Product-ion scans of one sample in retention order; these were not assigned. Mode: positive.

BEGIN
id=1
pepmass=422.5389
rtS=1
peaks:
149.011 | 1000
131.003 | 463
167.022 | 362
112.991 | 200
END

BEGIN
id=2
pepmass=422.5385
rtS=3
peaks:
149.012 | 1000
131.002 | 914
167.021 | 440
298.487 | 193
308.489 | 180
END

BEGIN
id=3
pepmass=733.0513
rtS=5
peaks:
622.028 | 1000
644.013 | 455
149.011 | 448
131.002 | 250
377.016 | 207
623.030 | 162
167.022 | 149
386.022 | 110
602.022 | 110
376.717 | 71
END

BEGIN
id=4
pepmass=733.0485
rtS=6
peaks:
622.030 | 1000
377.017 | 599
644.010 | 398
149.013 | 381
131.002 | 281
623.037 | 206
167.020 | 145
602.022 | 144
386.023 | 115
115.037 | 64
END

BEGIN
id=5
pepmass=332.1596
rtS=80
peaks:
149.059 | 1000
105.034 | 198
158.094 | 183
150.062 | 97
86.097 | 87
229.153 | 83
130.050 | 46
172.114 | 39
168.080 | 39
159.100 | 39
217.139 | 38
124.040 | 27
134.074 | 27
143.119 | 25
END

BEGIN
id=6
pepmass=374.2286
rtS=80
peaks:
199.058 | 1000
86.097 | 242
158.096 | 120
199.182 | 77
200.061 | 76
196.046 | 73
233.131 | 71
159.110 | 70
187.106 | 70
149.061 | 67
72.082 | 65
261.143 | 63
173.130 | 62
130.051 | 61
END

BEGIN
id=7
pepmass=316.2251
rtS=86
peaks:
149.059 | 1000
105.033 | 353
169.046 | 305
86.097 | 238
158.095 | 132
215.140 | 121
129.102 | 115
150.063 | 102
186.022 | 75
186.124 | 74
144.100 | 65
140.017 | 59
147.041 | 59
168.080 | 58
END

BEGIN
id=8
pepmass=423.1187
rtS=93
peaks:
221.033 | 1000
277.060 | 742
203.022 | 508
185.011 | 209
239.044 | 174
249.029 | 95
331.069 | 76
149.012 | 74
222.036 | 71
278.064 | 69
193.002 | 60
349.082 | 45
174.990 | 42
279.063 | 37
END

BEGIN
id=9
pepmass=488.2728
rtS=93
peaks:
203.103 | 1000
145.060 | 324
197.128 | 251
195.013 | 143
204.106 | 141
268.168 | 135
274.142 | 95
211.071 | 92
199.077 | 90
141.105 | 82
187.143 | 79
219.008 | 73
193.032 | 66
221.031 | 63
END

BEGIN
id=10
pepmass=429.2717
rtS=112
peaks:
203.102 | 1000
199.183 | 171
86.097 | 160
204.106 | 154
343.165 | 97
217.121 | 79
70.066 | 76
173.091 | 72
259.128 | 62
391.185 | 56
149.012 | 55
187.147 | 54
136.078 | 52
150.088 | 51
END

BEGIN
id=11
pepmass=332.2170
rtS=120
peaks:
149.059 | 1000
105.033 | 195
187.144 | 126
86.098 | 42
150.063 | 41
173.126 | 35
187.112 | 35
142.121 | 31
84.045 | 30
129.104 | 28
149.014 | 27
171.150 | 25
188.147 | 22
131.003 | 22
END

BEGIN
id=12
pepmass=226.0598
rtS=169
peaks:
183.090 | 1000
125.020 | 115
182.090 | 104
133.052 | 102
137.013 | 66
142.064 | 65
116.982 | 61
150.990 | 52
END

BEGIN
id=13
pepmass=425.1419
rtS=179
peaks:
425.142 | 1000
149.012 | 84
203.102 | 65
130.999 | 55
136.077 | 50
213.126 | 45
91.057 | 35
180.988 | 31
222.118 | 27
339.195 | 27
58.964 | 26
167.023 | 26
70.066 | 25
END

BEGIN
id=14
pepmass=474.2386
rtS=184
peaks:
187.109 | 1000
104.052 | 163
70.066 | 128
201.125 | 86
188.111 | 83
157.097 | 72
273.145 | 68
175.108 | 67
279.139 | 63
259.129 | 52
254.154 | 47
169.133 | 47
247.135 | 47
86.095 | 46
END

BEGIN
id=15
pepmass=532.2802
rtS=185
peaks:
217.120 | 1000
288.155 | 218
245.131 | 160
141.103 | 114
218.123 | 111
172.116 | 108
199.108 | 57
169.095 | 51
270.145 | 47
70.065 | 46
246.133 | 42
289.157 | 37
201.073 | 35
219.132 | 33
END

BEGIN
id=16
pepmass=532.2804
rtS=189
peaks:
217.120 | 1000
245.131 | 180
288.155 | 150
218.125 | 123
169.098 | 115
172.116 | 113
141.103 | 46
316.168 | 42
199.107 | 34
70.065 | 31
270.144 | 30
201.088 | 26
246.134 | 25
104.053 | 24
END

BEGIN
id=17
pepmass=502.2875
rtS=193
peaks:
203.102 | 1000
173.128 | 632
201.123 | 352
204.107 | 109
174.130 | 71
302.170 | 69
202.126 | 41
70.066 | 39
86.096 | 30
197.129 | 23
END

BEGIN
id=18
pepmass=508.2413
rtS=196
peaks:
263.138 | 1000
157.097 | 287
264.141 | 149
350.171 | 143
185.093 | 142
141.064 | 79
228.098 | 73
70.066 | 68
143.116 | 56
332.160 | 51
120.082 | 50
272.162 | 48
283.141 | 43
244.117 | 43
END

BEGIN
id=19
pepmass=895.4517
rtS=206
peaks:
187.108 | 1000
357.250 | 526
385.245 | 522
571.345 | 458
272.160 | 265
254.149 | 166
572.349 | 138
386.248 | 119
895.451 | 118
358.253 | 112
188.110 | 97
215.139 | 74
733.399 | 73
547.297 | 60
END

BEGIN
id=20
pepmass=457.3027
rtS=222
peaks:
231.134 | 1000
199.180 | 152
86.097 | 147
232.138 | 127
70.066 | 126
134.080 | 62
213.122 | 27
227.173 | 24
87.100 | 22
END

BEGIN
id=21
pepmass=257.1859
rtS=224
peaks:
144.102 | 1000
70.066 | 504
149.014 | 188
131.002 | 166
167.023 | 147
145.104 | 144
86.095 | 126
160.130 | 116
257.187 | 63
183.114 | 58
184.988 | 55
183.148 | 51
END

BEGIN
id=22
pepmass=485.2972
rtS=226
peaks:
273.145 | 1000
176.092 | 242
274.147 | 160
185.165 | 117
70.066 | 97
86.098 | 50
227.099 | 50
215.140 | 50
227.140 | 47
130.084 | 35
144.099 | 34
177.098 | 34
130.051 | 32
274.104 | 32
END

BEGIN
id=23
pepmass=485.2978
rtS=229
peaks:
273.144 | 1000
176.091 | 279
274.147 | 141
185.166 | 100
86.096 | 67
158.083 | 50
70.066 | 44
259.130 | 33
171.112 | 31
205.116 | 29
275.150 | 26
255.133 | 25
213.162 | 24
177.096 | 22
END

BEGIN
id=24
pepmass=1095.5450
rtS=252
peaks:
302.150 | 1000
470.297 | 592
771.440 | 249
303.153 | 200
442.302 | 195
371.229 | 172
357.213 | 158
471.300 | 141
1095.543 | 140
772.444 | 117
794.402 | 67
933.494 | 63
258.145 | 55
632.352 | 51
END

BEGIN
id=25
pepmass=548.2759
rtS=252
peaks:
302.152 | 1000
337.107 | 392
185.165 | 329
127.037 | 305
213.160 | 233
145.048 | 208
470.298 | 193
371.232 | 171
205.096 | 169
258.143 | 157
357.214 | 156
163.060 | 144
303.153 | 131
188.067 | 120
END

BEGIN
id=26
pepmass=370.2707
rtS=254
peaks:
144.102 | 1000
86.097 | 188
199.181 | 102
145.103 | 87
277.060 | 81
221.035 | 73
70.066 | 61
203.023 | 57
131.001 | 39
193.006 | 36
185.013 | 29
239.040 | 27
168.104 | 27
174.991 | 26
END

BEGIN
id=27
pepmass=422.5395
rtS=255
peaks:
257.185 | 1000
136.076 | 683
149.011 | 258
131.001 | 252
160.135 | 252
258.188 | 160
137.078 | 155
183.150 | 148
233.127 | 125
210.117 | 107
86.097 | 89
185.164 | 81
167.023 | 78
193.086 | 75
END

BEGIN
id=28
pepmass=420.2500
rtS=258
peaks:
149.012 | 1000
131.001 | 685
257.186 | 684
167.023 | 475
136.074 | 389
331.956 | 175
160.134 | 166
70.063 | 139
183.154 | 131
291.113 | 123
223.046 | 118
245.941 | 117
194.117 | 113
277.060 | 111
END

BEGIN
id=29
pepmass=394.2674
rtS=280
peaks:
394.268 | 1000
392.217 | 295
169.018 | 39
END

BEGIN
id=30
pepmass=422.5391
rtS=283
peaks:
131.001 | 1000
149.012 | 995
167.022 | 471
158.098 | 299
112.992 | 193
120.083 | 177
98.977 | 169
331.952 | 156
194.119 | 148
116.986 | 141
203.118 | 141
118.993 | 131
263.081 | 126
221.031 | 119
END

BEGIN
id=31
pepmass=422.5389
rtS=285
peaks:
149.012 | 1000
167.023 | 679
131.002 | 588
289.947 | 155
277.055 | 142
98.975 | 140
134.994 | 139
221.033 | 123
185.035 | 112
415.978 | 112
132.004 | 109
311.951 | 103
END

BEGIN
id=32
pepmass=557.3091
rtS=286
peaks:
330.181 | 1000
233.129 | 586
216.101 | 487
331.185 | 233
200.137 | 215
257.186 | 92
217.109 | 83
201.143 | 78
234.133 | 77
173.128 | 76
155.114 | 70
337.106 | 64
243.171 | 62
159.091 | 54
END

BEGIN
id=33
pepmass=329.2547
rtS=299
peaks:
149.059 | 1000
329.256 | 263
158.091 | 228
105.034 | 168
175.118 | 128
270.207 | 122
116.073 | 84
130.098 | 76
112.087 | 55
131.001 | 51
177.009 | 37
269.221 | 35
172.169 | 33
115.085 | 32
END

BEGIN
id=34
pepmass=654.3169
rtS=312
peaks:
337.104 | 1000
338.108 | 196
257.185 | 179
299.108 | 101
327.103 | 56
258.187 | 42
339.109 | 30
300.105 | 25
342.171 | 22
END

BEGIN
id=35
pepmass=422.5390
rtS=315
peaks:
149.012 | 1000
131.001 | 935
167.022 | 458
297.988 | 130
END

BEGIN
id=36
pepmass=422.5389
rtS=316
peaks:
149.014 | 1000
131.002 | 949
167.023 | 523
377.021 | 179
112.989 | 134
393.978 | 134
118.999 | 116
END

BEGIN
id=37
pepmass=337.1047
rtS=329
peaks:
337.107 | 1000
131.002 | 187
149.010 | 175
151.010 | 158
110.071 | 112
167.020 | 83
169.021 | 74
200.037 | 54
263.003 | 52
END

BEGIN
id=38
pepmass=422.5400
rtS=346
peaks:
149.012 | 1000
131.002 | 837
167.023 | 474
98.974 | 147
116.984 | 120
END

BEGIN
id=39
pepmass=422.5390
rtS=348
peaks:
131.001 | 1000
149.013 | 911
167.023 | 351
393.974 | 292
112.993 | 234
END

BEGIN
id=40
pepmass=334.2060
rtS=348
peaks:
149.060 | 1000
105.034 | 218
150.063 | 134
256.189 | 66
149.012 | 53
169.018 | 41
131.000 | 39
106.037 | 31
180.068 | 23
151.068 | 23
134.027 | 21
END

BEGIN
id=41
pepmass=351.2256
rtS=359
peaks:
351.225 | 1000
131.002 | 165
149.012 | 161
223.050 | 126
184.990 | 97
167.022 | 65
323.199 | 55
END

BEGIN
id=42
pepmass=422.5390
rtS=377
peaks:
131.001 | 1000
149.012 | 877
167.023 | 380
413.974 | 133
112.987 | 127
297.998 | 108
END

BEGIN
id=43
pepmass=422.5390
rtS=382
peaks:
149.012 | 1000
131.002 | 899
167.025 | 523
98.976 | 180
331.952 | 121
413.978 | 121
393.971 | 98
150.015 | 94
END

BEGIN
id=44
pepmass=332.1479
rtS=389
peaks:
149.059 | 1000
105.034 | 234
150.062 | 127
131.003 | 33
193.039 | 28
149.012 | 28
257.006 | 26
END

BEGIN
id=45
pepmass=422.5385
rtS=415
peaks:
131.002 | 1000
149.012 | 905
167.019 | 235
119.002 | 117
112.990 | 112
393.974 | 97
331.957 | 94
277.056 | 85
373.972 | 78
415.972 | 77
END

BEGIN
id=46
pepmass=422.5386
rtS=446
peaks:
149.012 | 1000
131.001 | 886
167.023 | 616
150.017 | 146
119.004 | 137
132.004 | 131
112.994 | 114
100.991 | 110
331.946 | 110
END

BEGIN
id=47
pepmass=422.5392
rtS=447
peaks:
149.013 | 1000
131.000 | 718
167.024 | 451
98.975 | 155
415.985 | 112
112.989 | 111
413.974 | 111
393.977 | 107
END

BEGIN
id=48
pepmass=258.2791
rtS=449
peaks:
149.011 | 1000
131.000 | 619
167.023 | 441
256.301 | 185
184.990 | 134
112.988 | 119
166.979 | 103
202.998 | 70
119.002 | 60
100.993 | 58
98.975 | 55
END

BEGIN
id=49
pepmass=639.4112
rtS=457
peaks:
639.408 | 1000
407.062 | 33
END

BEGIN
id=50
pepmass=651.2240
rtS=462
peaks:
649.451 | 1000
337.104 | 997
338.108 | 170
649.299 | 31
END

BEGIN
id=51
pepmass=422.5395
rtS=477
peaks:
149.012 | 1000
131.003 | 460
167.023 | 186
393.973 | 155
415.975 | 149
END

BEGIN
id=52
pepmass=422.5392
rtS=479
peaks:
149.012 | 1000
131.003 | 821
167.024 | 488
376.517 | 412
317.497 | 140
END

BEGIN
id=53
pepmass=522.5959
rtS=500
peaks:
522.600 | 1000
519.266 | 122
520.266 | 77
END

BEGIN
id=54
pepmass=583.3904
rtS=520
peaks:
583.395 | 1000
558.007 | 117
END

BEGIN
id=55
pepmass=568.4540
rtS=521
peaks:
368.354 | 1000
369.360 | 323
568.458 | 219
311.301 | 201
123.116 | 89
310.313 | 68
312.298 | 63
447.292 | 62
81.071 | 51
394.363 | 49
327.343 | 45
282.277 | 44
END

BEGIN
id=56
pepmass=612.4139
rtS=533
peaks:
612.413 | 1000
117.096 | 45
END

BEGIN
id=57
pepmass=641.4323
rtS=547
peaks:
641.436 | 1000
END

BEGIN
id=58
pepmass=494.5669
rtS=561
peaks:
494.567 | 1000
242.287 | 40
END

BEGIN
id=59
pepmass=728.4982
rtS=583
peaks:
728.498 | 1000
337.104 | 142
184.072 | 77
203.052 | 57
175.135 | 55
389.253 | 51
157.105 | 48
END

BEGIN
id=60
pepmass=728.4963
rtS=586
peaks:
337.105 | 1000
728.496 | 614
338.110 | 136
184.071 | 76
339.291 | 68
413.271 | 44
117.083 | 41
END

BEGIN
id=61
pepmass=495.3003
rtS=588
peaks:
495.300 | 1000
270.322 | 16
END

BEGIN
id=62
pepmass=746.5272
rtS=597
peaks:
184.073 | 1000
603.532 | 162
605.547 | 105
117.088 | 51
604.541 | 49
621.420 | 40
505.328 | 39
185.075 | 38
602.522 | 36
606.560 | 36
157.121 | 30
448.296 | 29
END

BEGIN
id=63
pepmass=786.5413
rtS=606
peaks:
184.073 | 1000
605.547 | 287
786.537 | 247
606.554 | 87
185.077 | 61
603.538 | 58
352.282 | 28
341.300 | 23
337.109 | 22
END

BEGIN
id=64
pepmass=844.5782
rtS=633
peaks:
844.581 | 1000
337.106 | 109
117.089 | 49
563.372 | 38
END

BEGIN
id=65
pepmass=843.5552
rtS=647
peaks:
843.554 | 1000
337.105 | 120
591.374 | 56
649.408 | 45
823.548 | 45
190.902 | 44
821.051 | 44
417.250 | 37
841.084 | 34
99.082 | 31
475.290 | 30
END

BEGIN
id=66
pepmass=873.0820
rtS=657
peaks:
873.079 | 1000
190.901 | 71
533.334 | 69
591.370 | 57
87.044 | 53
475.289 | 47
870.104 | 38
707.457 | 31
649.414 | 29
337.113 | 28
708.463 | 26
417.248 | 24
203.125 | 23
849.563 | 23
END

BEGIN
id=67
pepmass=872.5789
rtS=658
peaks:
872.578 | 1000
190.901 | 79
649.416 | 45
707.463 | 39
337.107 | 36
417.246 | 35
870.631 | 35
534.337 | 33
591.370 | 31
533.331 | 30
475.288 | 30
365.115 | 28
200.120 | 27
870.096 | 26
END

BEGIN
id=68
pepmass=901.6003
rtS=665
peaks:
901.597 | 1000
707.451 | 44
337.108 | 43
475.284 | 42
649.422 | 39
533.326 | 35
338.104 | 34
899.123 | 34
417.251 | 31
765.503 | 30
899.629 | 29
157.119 | 27
591.376 | 25
319.212 | 25
END

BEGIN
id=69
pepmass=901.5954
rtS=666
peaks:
901.596 | 1000
533.330 | 60
707.457 | 54
591.369 | 54
417.240 | 50
649.418 | 42
337.105 | 32
765.496 | 30
899.625 | 28
475.288 | 26
732.615 | 26
87.046 | 26
157.121 | 25
731.632 | 25
END

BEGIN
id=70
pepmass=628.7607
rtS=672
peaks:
628.759 | 1000
505.344 | 41
337.103 | 35
389.259 | 35
190.901 | 35
409.772 | 31
END

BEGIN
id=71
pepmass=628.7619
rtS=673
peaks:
628.758 | 1000
438.288 | 58
389.250 | 57
409.266 | 57
467.306 | 55
621.433 | 52
268.824 | 50
337.105 | 43
447.287 | 43
END

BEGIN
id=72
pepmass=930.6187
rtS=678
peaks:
930.617 | 1000
533.332 | 59
87.045 | 43
765.495 | 42
591.368 | 36
707.447 | 34
928.138 | 26
337.103 | 25
229.138 | 23
928.629 | 22
475.288 | 22
881.589 | 21
359.198 | 21
99.080 | 20
END

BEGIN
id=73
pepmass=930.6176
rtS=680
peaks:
930.615 | 1000
533.325 | 52
765.482 | 48
707.454 | 43
591.378 | 41
649.414 | 38
365.138 | 32
190.904 | 30
928.134 | 29
END

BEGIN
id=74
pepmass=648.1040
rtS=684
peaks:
337.105 | 1000
648.105 | 490
338.111 | 121
135.004 | 32
313.202 | 22
496.311 | 21
END

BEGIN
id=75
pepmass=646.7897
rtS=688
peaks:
337.105 | 1000
409.271 | 76
632.078 | 66
365.118 | 64
80.949 | 61
338.108 | 56
423.265 | 55
481.300 | 50
563.375 | 49
132.989 | 48
409.772 | 47
394.751 | 46
365.721 | 46
END

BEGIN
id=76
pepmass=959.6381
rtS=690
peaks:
959.641 | 1000
591.377 | 55
157.122 | 48
417.249 | 47
881.579 | 46
200.120 | 43
957.163 | 43
707.455 | 41
649.416 | 40
206.142 | 36
337.100 | 35
475.284 | 34
621.411 | 30
765.494 | 30
END

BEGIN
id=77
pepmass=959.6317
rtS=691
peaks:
959.641 | 1000
707.448 | 63
87.044 | 53
337.104 | 41
765.509 | 40
533.334 | 35
591.371 | 34
823.536 | 31
881.585 | 30
99.081 | 29
649.417 | 28
939.610 | 28
END

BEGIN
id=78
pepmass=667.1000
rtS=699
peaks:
667.108 | 1000
651.773 | 84
651.430 | 76
438.282 | 67
337.103 | 55
135.006 | 54
423.267 | 49
652.124 | 45
481.311 | 42
END

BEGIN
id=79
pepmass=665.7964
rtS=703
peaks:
505.331 | 1000
467.312 | 711
651.766 | 687
135.000 | 627
409.267 | 562
337.101 | 492
533.334 | 483
438.294 | 468
311.289 | 423
313.198 | 413
475.292 | 403
END

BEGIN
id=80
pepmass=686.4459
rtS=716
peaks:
686.452 | 1000
671.118 | 81
423.261 | 49
417.247 | 49
670.769 | 47
684.431 | 46
337.105 | 38
132.990 | 35
452.302 | 35
539.346 | 35
533.331 | 34
683.440 | 34
END

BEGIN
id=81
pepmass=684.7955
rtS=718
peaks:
670.782 | 1000
671.122 | 795
423.265 | 623
481.312 | 600
671.450 | 447
134.999 | 428
337.104 | 423
559.516 | 377
452.287 | 363
200.121 | 358
END

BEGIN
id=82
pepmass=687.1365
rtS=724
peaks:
687.137 | 1000
685.439 | 290
337.104 | 63
132.987 | 63
429.286 | 55
135.000 | 47
176.069 | 41
447.294 | 40
END

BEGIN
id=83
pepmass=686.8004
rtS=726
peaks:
686.800 | 1000
380.245 | 47
END

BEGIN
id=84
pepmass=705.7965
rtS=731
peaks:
705.797 | 1000
365.135 | 151
690.801 | 68
690.118 | 50
690.468 | 48
366.140 | 48
337.105 | 41
481.306 | 39
539.349 | 38
158.960 | 35
135.003 | 34
423.267 | 34
533.340 | 30
203.052 | 29
END

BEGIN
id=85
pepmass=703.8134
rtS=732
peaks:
365.136 | 1000
99.080 | 263
690.124 | 233
417.247 | 214
452.284 | 212
690.463 | 176
184.978 | 172
203.052 | 167
690.807 | 167
539.353 | 163
366.143 | 161
568.866 | 161
END

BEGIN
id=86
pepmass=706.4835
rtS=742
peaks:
706.484 | 1000
365.139 | 466
366.140 | 119
135.003 | 65
337.111 | 61
690.125 | 55
END

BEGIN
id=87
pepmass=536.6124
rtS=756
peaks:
536.613 | 1000
282.278 | 120
135.002 | 83
162.999 | 61
337.093 | 50
203.055 | 49
426.791 | 45
END

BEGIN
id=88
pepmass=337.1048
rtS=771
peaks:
337.105 | 1000
135.002 | 123
335.216 | 68
203.052 | 55
END

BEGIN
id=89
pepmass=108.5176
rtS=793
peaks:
97.010 | 1000
57.937 | 625
106.013 | 494
101.951 | 379
102.954 | 320
92.941 | 294
END

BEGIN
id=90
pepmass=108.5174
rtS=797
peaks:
99.948 | 1000
97.010 | 373
90.947 | 340
72.936 | 245
57.936 | 235
87.005 | 201
96.011 | 156
101.947 | 129
END

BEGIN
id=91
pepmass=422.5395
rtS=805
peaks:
149.012 | 1000
131.001 | 941
167.024 | 443
98.975 | 128
112.990 | 126
377.026 | 120
58.963 | 111
164.985 | 108
100.992 | 107
415.979 | 90
132.005 | 88
297.989 | 86
119.003 | 84
269.943 | 83
END

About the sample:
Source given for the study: food metagenome
MS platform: maXis
Extract: ethanol-water
Material: beverage
Method: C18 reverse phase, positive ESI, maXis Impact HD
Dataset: GFOP - Food - Plate1-26;28
Keywords: Food, Global FoodOmics, GFOP, Beverage
